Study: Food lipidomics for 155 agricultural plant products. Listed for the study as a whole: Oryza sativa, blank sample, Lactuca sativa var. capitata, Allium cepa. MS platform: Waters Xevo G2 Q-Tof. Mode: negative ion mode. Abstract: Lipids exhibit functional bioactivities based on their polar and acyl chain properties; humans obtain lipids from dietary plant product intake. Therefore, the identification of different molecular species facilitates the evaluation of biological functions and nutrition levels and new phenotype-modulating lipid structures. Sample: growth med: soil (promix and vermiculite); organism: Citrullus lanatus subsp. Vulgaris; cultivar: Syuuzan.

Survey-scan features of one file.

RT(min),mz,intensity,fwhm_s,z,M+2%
7.45,110.0402,2.0e2,2,-,-
7.46,941.7547,4.2e2,2,-,-
7.46,672.4663,3.8e2,4,-,-
7.46,144.8795,3.4e2,2,-,-
7.46,611.5454,3.0e2,2,-,-
7.46,257.8184,2.3e2,8,-,-
7.47,694.4459,4.0e2,2,-,-
7.48,221.8429,5.0e2,6,-,-
7.48,136.0516,2.3e2,4,-,-
7.48,1450.9816,2.0e2,2,-,-
7.49,322.7150,3.3e2,6,-,-
7.49,123.0568,3.3e2,3,-,-
7.49,320.7150,3.2e2,3,-,-
7.50,255.8210,3.9e2,2,-,-
7.50,159.9747,3.0e2,2,-,-
7.50,694.4538,3.0e2,3,-,-
7.51,695.4709,4.7e2,5,-,-
7.51,605.5944,2.5e2,2,-,-
7.52,299.2013,6.0e2,3,-,-
7.52,735.6019,4.0e2,4,-,-
7.52,691.4312,3.8e2,3,-,-
7.52,952.5232,2.4e2,3,-,-
7.52,320.7233,2.5e2,1,-,-
7.52,101.9337,2.2e2,3,-,-
7.53,734.6037,5.3e2,4,-,-
7.53,933.7318,2.4e2,2,1,-
7.53,692.4313,2.0e2,2,-,-
7.54,201.9548,3.5e2,2,-,-
7.54,142.8822,3.2e2,2,-,-
7.54,755.4276,3.0e2,1,-,-
7.55,299.2049,4.9e2,3,-,-
7.55,1448.9473,3.2e2,2,-,-
7.55,320.7188,3.6e2,3,-,-
7.55,507.5257,3.5e2,2,-,-
7.57,159.9769,2.2e2,2,-,-
7.57,231.9336,2.2e2,2,-,-
7.57,754.4409,3.5e2,2,-,-
7.57,157.0524,2.1e2,2,-,-
7.57,990.7932,1.9e2,3,-,-
7.58,697.4674,2.7e2,3,-,-
7.58,107.0251,2.0e2,2,-,-
7.58,219.8457,5.1e2,7,-,-
7.58,672.4599,3.6e2,3,-,-
7.58,123.0592,3.2e2,1,-,-
7.58,162.8951,3.0e2,2,-,-
7.59,136.0523,3.5e2,4,-,-
7.59,257.8217,3.1e2,2,-,-
7.59,243.9018,2.2e2,4,-,-
7.59,691.4328,5.4e2,1,-,-
7.59,960.7331,2.3e2,2,-,-
7.59,1451.9954,2.2e2,3,-,-
7.59,160.8450,2.0e2,2,-,-
7.60,937.5376,6.5e2,11,-,-
7.60,123.0509,1.9e2,2,-,-
7.60,695.4602,7.4e2,7,1,-
7.60,159.9813,2.5e2,3,-,-
7.60,318.7178,2.4e2,2,-,-
7.61,320.7151,3.5e2,5,-,-
7.61,938.5342,6.0e2,3,1,-
7.61,691.4359,5.2e2,5,-,-
7.62,1425.9703,2.2e2,4,-,-
7.62,748.6029,2.1e2,2,-,-
7.63,146.9668,2.4e2,3,-,-
7.63,300.2056,2.1e2,5,-,-
7.64,697.4854,3.7e2,3,-,-
7.64,672.4682,5.0e2,3,-,-
7.64,819.5315,3.3e2,1,-,-
7.64,955.7626,3.0e2,2,-,-
7.64,320.7205,2.5e2,4,-,-
7.64,699.4791,2.0e2,3,-,-
7.65,1288.9558,5.3e2,2,-,-
7.65,693.4476,7.8e2,10,-,-
7.65,101.9370,5.7e2,2,-,-
7.65,952.5044,3.9e2,3,1,-
7.65,954.5163,2.5e2,3,-,-
7.65,692.4300,3.3e2,2,-,-
7.66,1287.9634,3.5e2,3,-,-
7.66,694.4634,5.5e2,2,-,-
7.66,1451.9784,2.6e2,2,-,-
7.67,756.4456,2.7e2,2,-,-
7.67,261.8922,1.9e2,2,-,-
7.67,134.0384,1.9e2,3,-,-
7.67,791.3889,2.2e2,2,-,-
7.67,820.5365,2.0e2,2,-,-
7.68,136.0532,3.1e2,2,-,-
7.69,243.9024,3.4e2,4,-,-
7.69,255.8216,3.0e2,4,-,-
7.69,148.0509,1.9e2,2,-,-
7.70,938.5424,5.0e2,6,-,-
7.70,754.4324,2.3e2,2,-,-
7.71,257.8185,2.4e2,2,-,-
7.71,187.9448,2.2e2,2,-,-
7.71,127.0530,2.1e2,2,-,-
7.71,144.8819,4.4e2,3,-,-
7.71,219.8410,4.0e2,2,-,-
7.71,324.7172,2.3e2,3,-,-
7.71,691.4291,6.7e2,2,-,-
7.71,153.8671,2.2e2,3,-,-
7.72,939.5345,4.7e2,3,-,-
7.72,107.0216,3.6e2,2,-,-
7.72,124.0543,2.0e2,2,-,-
7.73,219.8486,4.8e2,2,-,-
7.73,162.8418,2.7e2,3,-,-
7.74,199.8064,5.9e2,4,-,-
7.74,755.4252,2.8e2,2,-,-
7.74,746.6066,2.5e2,4,-,-
7.75,734.4598,2.0e2,2,-,-
7.75,670.4520,5.3e2,3,-,-
7.75,144.8808,5.2e2,4,-,-
7.76,951.5117,3.8e2,4,-,-
7.76,732.4514,3.2e2,1,-,-
7.76,231.9362,3.1e2,2,-,-
7.76,136.0496,2.7e2,1,-,-
7.76,187.9391,2.5e2,2,-,-
7.76,693.4581,6.6e2,4,-,-
7.77,694.4473,4.7e2,2,-,-
7.77,695.4708,3.5e2,3,-,-
7.77,146.9693,3.6e2,2,-,-
7.78,320.7203,2.7e2,2,-,-
7.78,243.8977,2.6e2,4,-,-
7.78,939.5484,2.5e2,2,-,-
7.78,697.4832,1.9e2,2,-,-
7.79,938.5321,3.5e2,7,-,-
7.79,951.5279,2.5e2,2,-,-
7.79,694.4596,4.1e2,2,-,-
7.81,976.8231,2.4e2,2,-,-
7.82,221.8456,3.6e2,5,-,-
7.82,257.8140,2.9e2,6,-,-
7.82,106.0402,2.4e2,3,-,-
7.82,101.9353,4.7e2,3,-,-
7.82,937.5455,4.2e2,4,-,-
7.83,146.9683,2.9e2,5,-,-
7.83,952.5113,1.9e2,6,-,-
7.84,693.4461,7.6e2,10,-,-
7.87,101.9319,2.2e2,5,-,-
7.87,160.8409,2.0e2,6,-,-
7.88,537.5580,6.3e2,5,-,-
7.88,673.4668,3.0e2,6,-,-
7.89,697.4930,2.8e2,3,-,-
7.89,951.5099,2.7e2,10,-,-
7.91,691.4268,5.9e2,5,-,-
7.91,672.4815,3.3e2,6,-,-
7.91,937.5349,3.3e2,3,-,-
7.91,138.0249,2.6e2,4,-,-
7.91,694.4580,2.4e2,4,-,-
7.92,219.8468,4.7e2,9,-,-
7.93,299.2018,6.2e2,14,-,-
7.93,670.4557,3.9e2,8,-,-
7.93,124.0530,3.2e2,3,-,-
7.95,937.5261,4.9e2,3,-,-
7.95,255.8175,2.7e2,4,-,-
7.96,146.9650,5.6e2,3,-,-
7.96,695.4642,4.7e2,4,-,-
7.96,221.8402,2.5e2,4,-,-
7.96,692.4385,2.5e2,1,-,-
7.96,219.8444,4.7e2,3,-,-
7.97,144.8824,4.0e2,8,-,-
7.97,972.8050,4.5e2,3,-,-
7.97,134.0374,3.2e2,3,-,-
7.97,112.9981,2.1e2,1,-,-
7.97,322.7197,2.8e2,2,-,-
7.98,101.9345,3.8e2,2,-,-
7.98,124.0530,2.7e2,5,-,-
7.99,971.7949,4.2e2,3,-,-
7.99,142.8823,2.6e2,7,-,-
7.99,696.4560,2.0e2,2,-,-
7.99,139.0079,1.9e2,3,-,-
7.99,106.0410,2.4e2,5,-,-
7.99,973.8080,2.2e2,3,-,-
8.00,694.4552,2.5e2,2,-,-
8.00,121.0384,3.8e2,3,-,-
8.01,199.8012,4.3e2,2,-,-
8.01,971.7786,3.3e2,3,-,-
8.01,951.5161,3.2e2,2,-,-
8.02,322.7123,2.4e2,1,-,-
8.02,219.8445,3.0e2,5,-,-
8.03,243.8979,1.9e2,3,-,-
8.03,123.0548,2.1e2,3,-,-
8.03,937.5316,5.2e2,3,-,-
8.03,756.4278,3.0e2,2,-,-
8.04,110.0404,3.6e2,1,-,-
8.04,142.8794,3.2e2,3,-,-
8.04,322.7212,2.2e2,2,-,-
8.05,695.4620,4.7e2,4,-,-
8.05,136.0481,2.8e2,1,-,-
8.05,121.0398,2.4e2,2,-,-
8.05,938.5373,3.7e2,5,-,-
8.05,144.8789,3.3e2,2,-,-
8.05,756.4421,2.3e2,4,-,-
8.06,937.5536,2.6e2,4,-,-
8.06,102.9356,2.6e2,2,-,-
8.07,670.4483,4.5e2,4,-,-
8.07,142.8834,3.3e2,2,-,-
8.07,231.9278,2.7e2,2,-,-
8.07,148.0529,2.1e2,3,-,-
8.07,749.6311,3.0e2,2,-,-
8.07,101.9325,2.4e2,5,-,-
8.08,732.4427,2.8e2,2,-,-
8.09,691.4351,5.4e2,4,-,-
8.09,322.7136,4.1e2,3,-,-
8.09,694.4562,3.5e2,3,-,-
8.09,159.9735,2.2e2,2,-,-
8.10,142.8802,4.2e2,2,-,-
8.10,693.4575,6.3e2,2,-,-
8.10,937.5344,3.9e2,9,-,-
8.11,549.5593,7.1e2,2,-,-
8.11,146.9656,4.8e2,2,-,-
8.11,195.8133,6.0e2,4,-,-
8.11,255.8226,2.4e2,2,-,-
8.12,299.1966,4.0e2,2,-,-
8.12,673.4842,3.2e2,3,-,-
8.12,756.4366,2.3e2,2,-,-
8.12,136.0493,3.8e2,2,-,-
8.13,938.5277,3.3e2,4,-,-
8.13,951.5234,2.4e2,2,-,-
8.13,219.8452,3.2e2,4,-,-
8.14,107.0254,3.6e2,1,-,-
8.15,697.4767,2.5e2,8,-,-
8.15,693.4457,7.7e2,2,-,-
8.16,320.7167,2.8e2,4,-,-
8.17,142.8827,2.8e2,1,-,-
8.17,322.7103,2.6e2,4,-,-
8.17,157.9314,3.2e2,2,-,-
8.18,938.5438,4.4e2,2,-,-
8.18,160.8910,3.6e2,2,-,-
8.18,134.0365,2.7e2,4,-,-
8.18,691.4349,4.8e2,8,-,-
8.18,159.9709,2.6e2,1,-,-
8.18,952.5351,2.2e2,2,-,-
8.19,299.2032,5.9e2,2,-,-
8.19,696.4672,2.1e2,6,-,-
8.19,123.0575,3.6e2,2,-,-
8.19,144.8841,2.9e2,2,-,-
8.19,162.8409,2.2e2,2,-,-
8.20,199.8067,3.6e2,9,-,-
8.20,697.4840,3.0e2,2,-,-
8.20,120.0575,2.1e2,1,-,-
8.20,320.7104,3.2e2,3,-,-
8.20,219.8435,2.9e2,3,-,-
8.20,127.0501,2.0e2,3,-,-
8.21,671.4771,6.4e2,4,-,-
8.21,146.9644,2.2e2,1,-,-
8.21,153.0309,2.1e2,3,-,-
8.22,243.9023,2.9e2,4,-,-
8.22,734.4583,2.2e2,2,-,-
8.22,672.4676,3.2e2,5,-,-
8.22,694.4521,2.1e2,1,-,-
8.23,670.4536,4.7e2,1,-,-
8.23,101.9358,2.5e2,3,-,-
8.23,756.4544,2.3e2,4,-,-
8.23,221.8411,5.0e2,3,-,-
8.24,124.0496,3.4e2,1,-,-
8.25,697.4827,3.9e2,3,-,-
8.25,106.0400,3.4e2,2,-,-
8.25,136.0513,2.4e2,3,-,-
8.25,195.8108,6.9e2,3,-,-
8.25,130.0372,2.4e2,1,-,-
8.25,146.9671,3.1e2,3,-,-
8.27,134.8946,1.9e2,3,-,-
8.27,695.4657,4.4e2,10,-,-
8.27,182.8374,2.1e2,3,-,-
8.27,938.5362,4.6e2,2,-,-
8.28,671.4636,6.7e2,12,-,-
8.29,322.7061,3.6e2,3,-,-
8.29,142.8831,3.3e2,3,-,-
8.29,116.9265,2.7e2,1,-,-
8.29,951.5125,2.3e2,2,-,-
8.29,754.4399,2.2e2,3,-,-
8.29,107.0221,4.1e2,1,-,-
8.29,106.0431,2.1e2,3,-,-
8.30,299.1996,5.9e2,4,-,-
8.30,670.4443,5.1e2,3,-,-
8.31,101.9319,3.0e2,1,-,-
8.31,692.4427,3.7e2,7,-,-
8.31,300.2037,3.0e2,2,-,-
8.31,952.5181,2.5e2,3,-,-
8.31,697.4817,1.9e2,1,-,-
8.32,672.4727,3.7e2,3,1,-
8.32,937.5371,4.8e2,3,-,-
8.32,199.8006,3.5e2,2,-,-
8.32,324.7162,2.5e2,4,-,-
8.32,159.9765,2.2e2,2,-,-
8.33,671.4661,7.2e2,9,-,-
8.34,106.0398,2.6e2,1,-,-
8.34,699.4890,2.4e2,4,-,-
8.34,134.0343,3.4e2,3,-,-
8.35,199.8058,2.9e2,3,-,-
8.35,599.5521,3.1e2,2,-,-
8.36,144.8806,5.5e2,4,-,-
8.36,485.3021,2.8e2,1,-,-
8.37,219.8464,3.7e2,2,-,-
8.38,257.8195,3.5e2,2,-,-
8.38,146.9634,2.7e2,2,-,-
8.38,693.4495,6.2e2,7,-,-
8.38,299.2002,5.6e2,3,-,-
8.38,937.5375,3.2e2,3,-,-
8.38,695.4506,4.9e2,2,-,-
8.39,754.4402,2.1e2,2,1,-
8.39,106.0391,2.0e2,2,-,-
8.40,107.0233,3.0e2,2,-,-
8.40,127.0493,2.0e2,5,-,-
8.40,322.7119,1.9e2,2,-,-
8.40,952.5195,1.9e2,2,-,-
8.40,142.8825,3.3e2,4,-,-
8.40,697.4892,2.7e2,2,-,-
8.40,195.8122,5.4e2,4,-,-
8.40,670.4561,4.5e2,7,-,-
8.40,201.8036,2.0e2,2,-,-
8.41,694.4623,3.8e2,3,-,-
8.41,148.0516,2.3e2,3,-,-
8.41,320.7163,4.4e2,4,-,-
8.42,951.5025,3.3e2,2,-,-
8.42,159.9772,3.5e2,2,-,-
8.42,692.4282,2.8e2,2,-,-
8.42,101.9334,2.2e2,6,-,-
8.43,691.4415,5.0e2,2,-,-
8.43,485.2806,2.9e2,1,-,-
8.43,756.4425,2.8e2,2,-,-
8.43,144.9216,2.3e2,2,-,-
8.43,563.5754,4.2e2,2,-,-
8.44,221.8418,3.0e2,3,-,-
8.44,121.0414,2.6e2,1,-,-
8.45,691.4338,3.8e2,2,-,-
8.45,243.9038,2.2e2,2,-,-
8.45,937.5510,2.4e2,2,-,-
8.45,672.4599,2.3e2,2,-,-
8.45,157.9305,2.2e2,3,-,-
8.46,695.4609,3.9e2,9,-,-
8.46,142.8848,2.8e2,3,-,-
8.46,1021.8219,2.8e2,5,-,-
8.47,299.2038,3.4e2,1,-,-
8.47,144.8834,2.8e2,2,-,-
8.47,134.0359,2.1e2,5,-,-
8.47,694.4474,2.8e2,2,-,-
8.48,939.5520,3.1e2,3,-,-
8.48,201.8030,2.9e2,2,-,-
8.48,182.8357,2.8e2,1,-,-
8.49,257.8158,7.3e2,2,-,-
8.49,195.8123,6.3e2,4,-,-
8.49,199.8038,4.0e2,6,-,-
8.49,146.9655,2.8e2,5,-,-
8.50,320.7191,3.1e2,3,-,-
8.50,670.4610,3.9e2,4,-,-
8.50,691.4249,3.6e2,2,-,-
8.51,299.2014,5.8e2,4,-,-
8.51,107.0228,4.9e2,2,-,-
8.52,318.7215,2.0e2,2,-,-
8.52,802.5651,2.0e2,2,-,-
8.52,243.9458,5.2e2,2,-,-
8.54,101.9353,3.3e2,2,-,-
8.54,671.4729,6.5e2,6,-,-
8.54,197.8098,5.5e2,2,-,-
8.54,146.9667,4.3e2,6,-,-
8.54,672.4625,3.5e2,1,-,-
8.55,123.0560,2.5e2,4,-,-
8.55,106.0423,2.3e2,2,-,-
8.55,199.8050,4.0e2,5,-,-
8.55,697.4778,2.6e2,4,-,-
8.55,162.8400,1.9e2,4,-,-
8.56,937.5311,5.6e2,2,1,-
8.56,734.4463,2.1e2,1,-,-
8.56,134.0400,2.6e2,1,-,-
8.57,951.5150,2.0e2,2,-,-
8.57,735.4741,2.0e2,2,-,-
8.57,142.8831,3.2e2,5,-,-
8.57,257.8181,2.9e2,3,-,-
8.58,134.0367,2.3e2,5,-,-
8.58,939.5394,2.7e2,2,-,-
8.59,756.4217,2.0e2,2,-,-
8.59,322.7183,3.7e2,3,-,-
8.60,695.4666,3.1e2,4,-,-
8.60,672.4726,4.3e2,4,-,-
8.61,577.5968,4.1e2,2,-,-
8.61,694.4408,2.5e2,3,-,-
8.62,693.4515,6.0e2,3,-,-
8.62,106.0392,5.3e2,2,-,-
8.62,144.8801,4.7e2,2,-,-
8.62,670.4505,4.3e2,5,-,-
8.62,577.5901,4.0e2,3,-,-
8.62,319.2218,2.6e2,3,-,-
8.62,142.8806,2.2e2,2,-,-
8.62,159.9769,3.0e2,2,-,-
8.62,672.4823,2.7e2,2,-,-
8.63,148.0516,2.2e2,4,-,-
8.64,219.8459,6.3e2,6,-,-
8.64,243.8989,3.9e2,1,-,-
8.64,221.8443,2.8e2,3,-,-
8.64,756.4494,2.5e2,2,-,-
8.65,816.6930,2.1e2,1,-,-
8.65,322.7131,3.6e2,4,-,-
8.65,694.4550,3.3e2,2,-,-
8.65,101.9345,2.2e2,5,-,-
8.65,121.0408,2.0e2,3,-,-
8.66,691.4369,4.1e2,5,-,-
8.66,261.8883,3.7e2,2,-,-
8.66,106.0427,2.6e2,2,-,-
8.67,159.9761,2.5e2,2,-,-
8.67,182.8335,2.7e2,2,-,-
8.68,121.0372,2.7e2,2,-,-
8.68,221.8451,2.2e2,2,-,-
